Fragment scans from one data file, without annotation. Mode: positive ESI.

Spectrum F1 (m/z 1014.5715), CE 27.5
98.9750	0.228
116.9856	0.434
134.9962	0.541
137.0595	0.390
153.0068	0.128
226.1110	0.150
235.0271	0.322
238.0144	0.033
244.1216	0.151
253.0377	1.000
271.0482	0.075
276.0535	0.071
344.1519	0.061
404.1735	0.996

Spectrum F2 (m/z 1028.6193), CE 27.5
71.0729	0.035
86.0963	0.358
98.9840	0.040
104.1068	0.031
124.9997	0.276
184.0731	1.000
520.3390	0.177

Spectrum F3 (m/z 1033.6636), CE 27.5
515.3184	1.000
516.3190	0.052
541.3343	0.551

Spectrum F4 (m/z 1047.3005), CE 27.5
381.0787	0.063
543.1316	1.000
544.1357	0.037

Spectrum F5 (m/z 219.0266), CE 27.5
51.7100	0.210
53.4831	0.204
55.8459	0.196
60.2420	0.220
64.2621	0.233
64.6095	0.217
90.5101	0.236
91.4441	0.220
93.1377	0.258
93.3636	0.260
98.7630	0.267
163.0272	0.250
219.0269	1.000

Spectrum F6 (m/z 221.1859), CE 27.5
60.0810	0.042
104.1068	1.000

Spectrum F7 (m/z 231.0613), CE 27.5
157.0346	0.046
167.0181	0.041
185.0292	1.000
203.0396	0.303
208.0452	0.192

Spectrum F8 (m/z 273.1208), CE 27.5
74.0963	0.054
130.0627	0.057
156.0419	1.000

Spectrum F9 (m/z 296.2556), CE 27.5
79.9952	0.014
92.1021	0.025
128.9860	0.016
246.7965	0.014
296.2553	1.000

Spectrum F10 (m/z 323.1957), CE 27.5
55.0545	0.031
55.9565	0.025
67.0539	0.024
69.9001	0.024
81.0697	0.049
131.0478	0.025
138.1149	0.021
139.9163	0.023
154.0176	0.026
160.0322	0.026
242.9413	0.030
255.1024	0.026
323.1953	1.000

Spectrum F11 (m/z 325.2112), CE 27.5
62.0600	0.055
67.0541	0.045
95.0854	0.059
197.0174	0.050
247.2322	0.040
282.7316	0.046
314.0557	0.042
325.2108	1.000

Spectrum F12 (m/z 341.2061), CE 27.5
55.0546	0.053
67.0542	0.039
69.0700	0.048
107.0857	0.039
116.9855	0.057
118.0854	0.040
267.1746	0.050
294.9810	0.058
341.2057	1.000

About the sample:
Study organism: Triticum aestivum
MS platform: Q Exactive
Data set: Reference metabolome of Triticum aestivum, several tissues, redundant spectra removed
